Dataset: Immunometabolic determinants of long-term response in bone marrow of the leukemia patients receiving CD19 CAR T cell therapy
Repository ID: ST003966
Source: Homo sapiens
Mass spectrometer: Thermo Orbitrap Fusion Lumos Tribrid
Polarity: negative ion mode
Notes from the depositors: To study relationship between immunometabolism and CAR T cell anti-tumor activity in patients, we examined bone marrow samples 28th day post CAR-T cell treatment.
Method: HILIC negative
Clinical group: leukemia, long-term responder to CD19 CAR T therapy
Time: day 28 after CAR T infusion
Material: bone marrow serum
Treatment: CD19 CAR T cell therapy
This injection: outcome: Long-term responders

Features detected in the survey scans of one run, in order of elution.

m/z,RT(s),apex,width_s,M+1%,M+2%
172.8305,374,2.0e5,9,-,-
94.9251,374,1.2e6,13,-,-
293.1760,374,7.0e5,14,-,-
302.1148,374,6.8e5,3,15,-
263.9498,374,6.7e5,13,11,36
144.8697,374,3.5e5,13,-,-
138.8900,374,3.3e5,14,-,-
241.9026,374,2.6e5,10,-,-
96.9221,374,2.0e5,18,-,-
236.1055,374,2.0e5,12,-,-
239.0926,374,1.9e5,10,-,-
223.0976,374,1.6e5,3,-,-
118.9269,374,1.5e5,25,-,-
152.8837,374,1.3e5,10,-,-
110.8990,374,1.2e5,14,-,-
148.8637,374,1.1e5,13,-,-
93.9968,374,1.1e5,3,-,-
242.1763,374,1.1e5,12,-,-
150.8897,374,9.6e4,12,-,-
329.1526,374,9.1e4,7,-,-
122.9757,374,9.0e4,9,-,-
265.1194,374,8.1e4,3,-,-
174.8286,374,7.9e4,7,-,-
153.8686,375,1.3e6,12,-,-
269.1395,375,9.1e5,4,15,-
155.8657,375,8.9e5,12,-,-
117.9286,375,5.8e5,10,7,-
170.8332,375,3.6e5,9,-,-
164.8393,375,3.1e5,11,-,-
217.0030,375,2.2e5,13,-,-
236.9529,375,2.2e5,7,-,-
108.9019,375,1.8e5,25,-,-
166.8355,375,1.7e5,10,-,-
157.8628,375,1.5e5,12,-,-
161.9137,375,1.5e5,10,-,-
154.8688,375,1.4e5,13,-,-
169.8341,375,1.4e5,16,-,-
172.8425,375,1.3e5,6,-,-
150.8867,375,1.2e5,17,-,-
174.8396,375,1.2e5,6,-,-
441.1772,375,1.2e5,3,-,-
167.8367,375,1.1e5,21,-,-
136.8880,375,1.0e5,10,-,-
156.8658,375,9.7e4,13,-,-
215.0328,375,9.7e4,8,-,-
118.8996,375,9.3e4,13,-,-
447.2604,376,1.3e6,3,24,4
141.0169,376,1.0e6,13,4,-
473.2761,376,5.2e5,3,32,-
327.0988,376,2.5e5,3,-,-
114.9341,376,2.4e5,27,-,-
170.0823,376,1.6e5,9,-,-
137.9865,376,1.4e5,5,-,-
319.1400,376,1.2e5,5,-,-
253.0832,376,1.1e5,4,-,-
162.8425,376,3.4e5,10,-,-
147.0663,376,2.0e5,4,-,-
171.8887,376,8.6e4,15,-,-
194.9059,377,7.0e5,7,-,-
227.1653,377,4.2e5,7,15,-
100.0226,377,1.8e5,10,-,-
195.9059,377,1.1e5,7,-,-
464.3021,378,2.8e5,5,30,-
171.9469,378,1.5e5,2,-,-
306.0581,378,2.7e5,3,-,-
133.0507,378,2.3e5,3,-,-
279.0390,378,1.5e5,3,-,-
221.8525,378,1.1e5,21,-,-
360.9984,378,9.4e4,3,-,-
153.0306,379,1.2e6,3,7,-
99.9257,379,7.7e5,8,-,-
378.2415,379,4.2e5,3,16,-
342.9877,379,2.6e5,3,19,-
301.0210,379,2.1e5,3,-,-
183.0412,379,1.2e5,3,-,-
219.8554,379,1.1e5,21,-,-
100.9258,379,1.0e5,7,-,-
173.9626,379,8.5e4,5,-,-
110.0247,379,8.3e4,20,-,-
241.9736,380,1.6e5,5,-,-
213.8893,380,1.5e5,5,-,-
225.9575,380,7.8e4,5,-,-
293.0335,380,3.6e5,3,-,-
155.9520,380,3.5e5,5,-,-
71.0138,380,2.7e5,5,-,-
93.0344,380,1.7e5,5,-,-
188.9497,380,1.7e5,5,-,-
137.0243,380,1.5e5,5,-,-
326.8939,380,1.1e5,4,-,-
215.8862,380,9.9e4,6,-,-
248.9166,380,9.3e4,4,-,-
226.9685,380,8.2e4,4,-,-
87.0089,381,1.0e6,9,-,-
186.0456,381,1.0e6,4,10,24
201.8021,381,3.7e5,18,-,-
100.9335,381,3.0e5,4,-,-
191.0382,381,8.8e4,3,-,-
201.0381,381,5.3e5,5,12,-
528.2643,381,4.4e5,3,30,-
527.2142,381,3.1e5,3,30,-
193.8155,381,1.9e5,15,-,-
115.0208,381,1.8e5,6,-,-
263.6283,381,1.7e5,3,-,-
88.1287,381,9.4e4,5,-,-
270.9756,381,9.1e4,5,-,-
100.0039,382,1.9e5,3,-,-
445.2446,382,1.2e5,4,-,-
293.9711,382,8.1e4,3,-,-
144.0666,383,3.0e5,5,-,-
206.0459,383,3.6e5,2,-,-
171.0275,383,1.9e5,13,-,-
216.8538,384,1.6e5,7,-,-
376.2261,384,1.2e5,3,-,-
427.1977,384,8.3e4,2,-,-
236.9529,384,2.2e5,10,-,-
550.2465,384,1.3e5,2,-,-
121.9440,384,1.0e5,13,-,-
87.0200,384,9.2e4,5,-,-
127.9482,384,9.2e4,7,-,-
258.0749,385,7.9e5,3,10,30
415.1977,385,2.9e5,2,20,-
230.9969,385,2.8e5,3,-,-
441.1771,385,2.8e5,3,25,-
257.1395,385,1.8e5,5,15,-
222.0983,385,1.5e5,3,-,-
98.9719,385,1.4e5,5,-,-
447.2605,385,2.0e5,3,-,-
511.2918,385,1.9e5,5,29,-
117.9286,386,5.9e5,16,-,-
261.8924,386,3.2e5,14,-,-
119.9469,386,2.8e5,21,-,-
263.8894,386,1.9e5,14,-,-
173.0042,386,1.3e5,13,-,-
221.8425,386,1.0e5,14,-,-
95.9522,386,8.8e4,6,-,-
171.9469,387,3.3e5,11,-,-
174.8872,387,8.5e4,9,-,-
525.2712,387,7.8e4,9,-,-
582.2964,388,2.3e5,3,24,-
199.0976,388,1.9e5,15,-,-
318.0287,388,1.7e5,3,-,-
254.0802,388,1.5e5,3,-,-
290.6442,388,1.3e5,4,29,-
225.1497,388,8.2e4,7,-,-
281.0991,388,1.3e5,3,-,-
336.1599,388,1.0e5,3,35,-
320.0185,388,8.2e4,6,-,-
155.0099,389,4.1e5,3,-,-
111.0200,389,4.1e5,2,-,-
133.0507,389,2.6e5,4,-,-
195.9058,389,1.8e5,8,-,-
261.0074,389,7.9e4,2,-,-
88.0405,389,8.2e5,3,-,-
267.1238,389,5.2e5,3,18,-
169.0982,389,2.2e5,4,-,-
136.8981,389,1.3e5,13,-,-
134.8913,389,1.0e5,13,-,-
313.1657,389,8.5e4,5,-,-
194.9059,390,1.2e6,9,-,-
100.9336,390,1.0e6,5,-,-
148.0485,390,9.2e5,4,9,-
147.0451,390,9.1e5,5,-,-
191.0197,390,5.1e5,12,6,-
208.9345,390,4.8e5,5,-,-
115.9207,390,3.3e5,6,-,-
247.0782,390,3.1e5,5,13,-
246.0748,390,2.7e5,5,-,-
195.0448,390,2.5e5,14,-,-
132.9235,390,1.8e5,5,-,-
222.0303,390,1.5e5,5,-,-
223.0338,390,1.4e5,5,-,-
394.0554,390,1.4e5,4,-,-
250.9816,390,1.2e5,5,-,-
101.9337,390,1.2e5,4,-,-
319.0000,390,1.1e5,3,-,-
352.1363,390,1.1e5,3,-,-
289.9925,390,1.1e5,12,-,-
200.0425,390,1.1e5,8,-,-
393.0523,390,9.6e4,3,-,-
259.0180,390,9.2e4,3,-,-
219.0774,390,8.3e4,19,-,-
194.0459,391,7.4e5,2,-,-
261.0412,391,6.8e5,3,12,35
129.0193,391,6.1e5,5,6,-
257.9837,391,4.7e5,8,12,-
146.9659,391,2.9e5,10,-,-
210.9315,391,2.1e5,5,-,-
159.9393,391,1.9e5,13,-,-
99.0087,391,1.8e5,5,-,-
277.0151,391,1.7e5,3,-,-
116.0505,391,1.3e5,4,-,-
244.0827,391,1.2e5,9,-,-
239.0595,391,1.1e5,3,-,-
142.9441,391,1.1e5,6,-,-
201.9967,391,9.0e4,5,-,-
371.1048,391,8.9e4,8,-,-
539.2505,391,8.8e4,3,-,-
72.0090,391,8.8e4,4,-,-
148.9912,391,8.7e4,9,-,-
320.9970,391,8.4e4,3,-,-
100.0040,391,8.0e4,3,-,-
429.1547,391,7.8e4,2,-,-
288.9658,391,3.9e5,4,-,-
285.0856,391,1.6e5,5,-,-
174.0169,391,1.2e5,4,-,-
116.9324,391,1.0e5,6,-,-
227.9732,391,9.4e4,9,-,-
325.1844,392,1.5e5,28,-,-
201.9575,392,9.6e4,5,-,-
155.0019,392,9.4e5,4,-,-
188.0929,392,3.1e5,5,8,-
290.9689,392,1.5e5,8,-,-
432.9538,392,8.8e4,10,-,-
156.9446,392,8.2e4,15,-,-
298.0700,393,3.6e5,16,12,29
242.0519,393,2.1e5,6,-,-
216.0877,393,8.3e4,5,-,-
130.0840,393,8.1e4,4,-,-
186.0772,394,1.0e6,4,9,-
325.0889,394,1.9e5,9,-,-
455.2284,394,1.4e5,4,24,-
258.0748,394,1.4e5,3,-,-
555.0816,394,1.2e5,4,41,-
317.1970,394,1.1e5,4,-,-
455.1716,394,8.2e4,5,-,-
255.0874,394,1.3e6,3,13,-
171.0663,394,8.5e5,3,-,-
197.0819,394,8.1e5,3,11,-
217.0483,394,6.4e5,2,-,-
201.0881,394,5.7e5,2,-,-
187.0976,394,5.4e5,4,-,-
257.1395,394,4.9e5,3,18,-
283.0785,394,4.4e5,4,-,-
493.1122,394,4.4e5,5,26,9
117.0193,394,3.9e5,13,-,-
267.1235,394,3.8e5,3,-,-
98.0247,394,2.8e5,12,-,-
181.0143,394,2.3e5,2,-,-
127.0765,394,2.2e5,3,-,-
211.0975,394,2.0e5,4,-,-
219.0456,394,1.9e5,4,-,-
149.0455,394,1.8e5,3,-,-
183.0775,394,1.6e5,2,-,-
153.0921,394,1.5e5,2,-,-
247.0404,394,1.2e5,3,-,-
227.1289,394,1.1e5,3,-,-
213.1496,394,1.1e5,10,-,-
315.1815,394,1.0e5,4,-,-
317.0798,394,8.6e4,5,-,-
145.0506,394,8.1e4,9,-,-
131.0349,395,1.2e6,2,-,-
279.1237,395,4.4e5,5,18,-
190.0510,395,2.4e5,5,-,-
181.0718,395,2.4e5,3,-,-
230.0128,395,1.7e5,3,-,-
202.9289,395,1.7e5,2,-,-
107.0502,395,1.6e5,5,-,-
147.0663,395,1.6e5,4,-,-
87.0452,395,1.4e5,2,-,-
175.0248,395,1.1e5,5,-,-
231.1238,395,1.1e5,4,-,-
185.1183,395,9.5e4,18,-,-
131.0906,395,9.9e5,6,7,-
271.9630,395,5.9e5,3,-,-
173.0819,395,5.7e5,2,-,-
272.9691,395,2.8e5,3,32,-
207.0775,395,2.2e5,5,-,-
185.0819,395,2.2e5,4,-,-
199.1340,395,2.1e5,4,-,-
151.0401,395,1.9e5,5,-,-
144.0455,395,1.6e5,8,-,-
297.2435,395,1.4e5,56,-,-
265.1057,395,1.3e5,2,-,-
105.0162,396,6.2e5,2,-,-
301.1058,396,3.7e5,6,17,-
202.1084,396,2.2e5,4,-,-
165.1484,396,2.0e5,6,-,-
112.0404,396,1.4e5,3,-,-
535.0971,396,1.2e5,8,25,33
287.1500,396,5.9e5,3,14,-
289.1657,396,4.7e5,3,13,-
113.0244,396,2.0e5,8,-,-
174.0772,396,1.7e5,3,-,-
289.6363,396,1.1e5,6,-,-
143.0350,396,8.0e4,11,-,-
179.0561,397,5.7e5,3,9,-
241.1082,397,5.3e5,6,13,-
269.0878,397,1.2e5,5,-,-
128.0717,397,1.1e5,7,-,-
217.1080,398,2.7e5,3,-,-
243.0180,398,1.6e5,8,-,-
307.1165,398,1.2e5,3,-,-
241.1446,398,1.1e5,4,-,-
138.0196,398,9.5e4,31,-,-
159.0663,398,8.8e4,9,-,-
309.1710,398,8.4e4,26,-,-
102.0560,398,7.9e4,5,-,-
92.9280,399,5.1e5,12,-,-
94.9250,399,3.3e5,12,-,-
145.0142,400,5.3e5,4,5,-
539.2506,400,1.1e5,5,25,-
146.9830,400,9.4e4,12,-,-
176.0928,400,1.4e5,5,-,-
251.1038,400,9.2e4,4,-,-
261.1244,400,8.3e4,3,-,-
441.1770,401,3.6e5,8,22,-
111.0200,401,1.0e5,4,-,-
155.0098,402,9.6e4,4,-,-
199.0585,403,9.7e5,12,-,-
357.1094,403,8.2e5,3,19,-
156.0527,403,7.1e5,13,5,-
189.0405,403,3.2e5,4,18,-
415.0682,403,1.7e5,3,16,28
171.9469,403,1.6e5,12,-,-
313.1195,403,9.8e4,3,-,-
192.0296,403,8.2e4,15,-,-
186.0772,404,4.8e5,3,10,-
130.0510,404,4.8e5,3,-,-
286.0000,404,2.4e5,22,13,-
325.0964,404,2.1e5,4,-,-
182.0320,404,1.8e5,12,-,-
88.0404,404,1.7e5,4,-,-
328.1515,404,1.5e5,3,-,-
341.9661,404,1.4e5,9,19,-
72.9931,404,1.0e5,32,-,-
188.0929,404,9.5e4,3,-,-
242.1763,404,9.1e4,28,-,-
541.2660,404,8.8e4,3,-,-
276.6284,404,2.8e5,4,25,-
94.9806,404,1.7e5,23,-,-
554.2649,404,8.3e4,4,-,-
119.0170,405,6.0e5,21,-,-
218.1033,405,1.8e5,3,-,-
330.0291,405,1.5e5,3,-,-
195.9058,405,1.4e5,6,-,-
245.9837,405,1.3e5,22,-,-
212.0904,405,8.5e5,6,8,-
131.0906,405,7.7e5,6,-,-
208.9346,405,5.9e5,7,-,-
210.9315,405,2.5e5,7,-,-
232.9247,405,1.6e5,7,-,-
286.9120,405,1.4e5,5,-,-
294.0935,405,9.9e4,5,-,-
188.0460,405,8.2e4,7,-,-
194.9059,406,7.7e5,6,-,-
146.9659,406,3.7e5,6,-,-
179.0382,406,2.5e5,22,-,-
119.9469,406,1.9e5,11,-,-
298.1409,406,1.9e5,5,-,-
100.9336,406,1.5e5,7,-,-
513.2710,406,1.2e5,6,34,-
272.8832,406,1.1e5,6,-,-
96.9762,406,2.0e5,10,-,-
290.9688,406,1.7e5,7,-,-
218.0934,406,1.5e5,13,-,-
172.8305,406,1.1e5,7,-,-
235.9536,406,8.3e4,7,-,-
217.0030,407,4.4e5,11,8,-
114.9340,407,2.0e5,12,-,-
170.8332,407,2.0e5,7,-,-
115.0036,407,1.6e5,13,-,-
116.0099,407,1.6e5,12,-,-
236.9528,407,1.5e5,7,-,-
168.8362,407,1.3e5,7,-,-
535.0974,407,1.2e5,3,-,-
118.9268,407,1.2e5,7,-,-
234.9758,407,1.1e5,11,-,-
196.9018,407,9.4e4,7,-,-
607.3500,407,8.7e4,5,44,-
181.0367,408,2.1e5,3,-,-
301.1058,408,2.0e5,2,-,-
279.1237,408,1.3e5,2,-,-
217.0484,408,9.7e4,4,-,-
174.9340,408,8.8e4,14,-,-
224.0565,408,8.8e4,10,-,-
493.1123,408,8.5e5,3,20,-
172.9579,408,3.5e5,8,-,-
202.9389,408,2.0e5,4,-,-
98.9719,408,1.4e5,10,-,-
317.0797,408,1.2e5,2,-,-
154.9474,408,9.0e4,8,-,-
204.9363,408,8.4e4,4,-,-
87.0200,409,4.5e5,6,-,-
269.0878,409,3.1e5,2,-,-
196.9943,409,2.6e5,5,-,-
132.9463,409,2.3e5,2,-,-
221.0307,409,4.9e5,2,-,-
181.0718,409,3.2e5,2,-,-
228.0643,409,2.2e5,3,-,-
436.9068,411,1.1e5,4,-,-
382.9557,411,7.9e4,5,-,-
646.8771,412,6.6e5,4,15,41
132.9464,412,2.3e5,4,-,-
454.9192,412,2.1e5,4,15,-
356.9415,412,2.0e5,4,-,-
338.9294,412,2.0e5,4,-,-
744.8549,412,1.3e5,3,-,-
552.8969,412,1.2e5,4,-,-
328.9006,412,1.1e5,11,-,-
171.0066,412,1.0e5,5,-,-
